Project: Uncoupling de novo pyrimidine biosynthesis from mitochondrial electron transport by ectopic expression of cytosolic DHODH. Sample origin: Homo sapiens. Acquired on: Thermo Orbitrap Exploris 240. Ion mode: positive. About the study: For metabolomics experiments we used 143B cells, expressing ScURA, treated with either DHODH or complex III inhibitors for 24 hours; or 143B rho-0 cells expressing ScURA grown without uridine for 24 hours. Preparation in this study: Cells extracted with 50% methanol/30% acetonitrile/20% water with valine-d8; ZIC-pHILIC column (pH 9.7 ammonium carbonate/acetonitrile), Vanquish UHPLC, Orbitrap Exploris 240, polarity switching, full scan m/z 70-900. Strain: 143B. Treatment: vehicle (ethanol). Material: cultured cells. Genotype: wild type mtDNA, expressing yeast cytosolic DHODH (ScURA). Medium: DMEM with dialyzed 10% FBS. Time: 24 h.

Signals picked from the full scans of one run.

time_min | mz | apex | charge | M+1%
2.63 | 128.954 | 9.7e4 | - | -
2.65 | 304.309 | 1.6e5 | - | -
2.65 | 212.033 | 6.6e4 | - | -
2.66 | 104.107 | 8.6e4 | - | -
2.68 | 304.291 | 1.3e5 | - | -
2.69 | 481.212 | 8.4e4 | - | -
2.69 | 76.075 | 7.5e4 | - | -
2.72 | 232.154 | 3.9e5 | 1 | 12
2.72 | 99.055 | 6.9e4 | - | -
2.72 | 331.129 | 6.3e4 | - | -
2.72 | 89.107 | 6.0e4 | - | -
2.72 | 226.928 | 6.0e4 | - | -
2.75 | 304.074 | 7.1e4 | - | -
2.77 | 184.097 | 6.8e5 | - | -
2.77 | 220.110 | 5.3e5 | - | -
2.77 | 220.108 | 2.5e5 | - | -
2.78 | 194.085 | 9.0e5 | - | -
2.78 | 90.055 | 2.4e5 | - | -
2.78 | 98.024 | 1.1e5 | - | -
2.78 | 217.107 | 9.4e4 | - | -
2.78 | 226.926 | 9.1e4 | - | -
2.78 | 179.064 | 7.6e4 | - | -
2.80 | 220.111 | 8.3e5 | - | -
2.80 | 264.082 | 4.8e5 | 1 | 13
2.80 | 220.128 | 1.9e5 | - | -
2.80 | 150.112 | 1.7e5 | - | -
2.80 | 304.289 | 1.4e5 | - | -
2.80 | 242.092 | 9.5e4 | - | -
2.80 | 399.128 | 6.2e4 | - | -
2.80 | 157.170 | 6.2e4 | - | -
2.82 | 195.123 | 6.7e5 | - | -
2.82 | 453.188 | 6.2e5 | 1 | 22
2.82 | 258.074 | 5.1e5 | 1 | 11
2.82 | 483.193 | 4.9e5 | 1 | 20
2.82 | 221.115 | 4.3e5 | - | -
2.82 | 377.146 | 1.7e5 | - | -
2.82 | 280.056 | 7.1e4 | - | -
2.82 | 91.055 | 6.9e4 | - | -
2.82 | 213.095 | 6.7e4 | - | -
2.82 | 246.114 | 6.2e4 | - | -
2.83 | 475.170 | 2.5e5 | - | -
2.83 | 505.175 | 1.7e5 | - | -
2.83 | 240.143 | 1.4e5 | - | -
2.83 | 323.181 | 1.1e5 | - | -
2.83 | 185.100 | 9.7e4 | - | -
2.83 | 685.204 | 6.9e4 | - | -
2.83 | 435.177 | 6.9e4 | - | -
2.85 | 190.107 | 6.9e5 | - | -
2.85 | 90.055 | 2.2e5 | - | -
2.85 | 480.232 | 8.1e4 | - | -
2.85 | 175.071 | 6.8e4 | - | -
2.85 | 305.135 | 6.6e4 | - | -
2.86 | 220.112 | 7.0e5 | - | -
2.86 | 220.073 | 9.0e4 | - | -
2.86 | 305.112 | 7.9e4 | - | -
2.86 | 132.066 | 6.8e4 | - | -
2.86 | 253.216 | 6.3e4 | - | -
2.88 | 242.108 | 8.0e4 | - | -
2.89 | 220.126 | 5.5e5 | - | -
2.89 | 220.098 | 7.2e4 | - | -
2.91 | 114.091 | 2.4e5 | - | -
2.92 | 327.106 | 7.6e4 | - | -
2.94 | 195.123 | 6.9e5 | - | -
2.94 | 306.122 | 1.8e5 | - | -
2.94 | 261.135 | 7.2e4 | - | -
2.96 | 237.123 | 1.7e5 | - | -
2.96 | 304.291 | 9.2e4 | - | -
2.96 | 182.056 | 9.0e4 | - | -
2.96 | 305.113 | 7.3e4 | - | -
3.05 | 268.104 | 4.2e5 | 1 | 11
3.05 | 212.033 | 8.4e4 | - | -
3.08 | 205.118 | 6.9e4 | - | -
3.10 | 355.113 | 1.1e5 | - | -
3.10 | 309.127 | 9.0e4 | - | -
3.11 | 101.071 | 1.2e5 | - | -
3.11 | 128.954 | 8.7e4 | - | -
3.13 | 375.099 | 6.2e5 | 1 | 19
3.13 | 103.087 | 4.4e5 | - | -
3.13 | 98.071 | 3.8e5 | - | -
3.13 | 397.081 | 1.7e5 | 1 | 20
3.14 | 314.092 | 8.3e4 | - | -
3.14 | 212.089 | 6.7e4 | - | -
3.14 | 391.073 | 6.7e4 | - | -
3.17 | 586.187 | 9.4e4 | - | -
3.21 | 246.145 | 1.2e5 | - | -
3.24 | 96.044 | 1.1e5 | - | -
3.25 | 136.062 | 2.9e5 | - | -
3.27 | 218.139 | 9.9e4 | - | -
3.33 | 85.076 | 3.8e5 | - | -
3.33 | 203.139 | 2.3e5 | - | -
3.33 | 175.108 | 2.3e5 | - | -
3.33 | 103.087 | 1.6e5 | - | -
3.35 | 230.248 | 1.6e5 | 1 | 13
3.36 | 120.081 | 8.8e5 | - | -
3.36 | 146.118 | 1.5e5 | - | -
3.38 | 114.066 | 1.3e5 | - | -
3.38 | 100.039 | 1.0e5 | - | -
3.39 | 194.085 | 9.9e5 | - | -
3.42 | 115.087 | 1.1e5 | - | -
3.44 | 147.113 | 9.2e4 | - | -
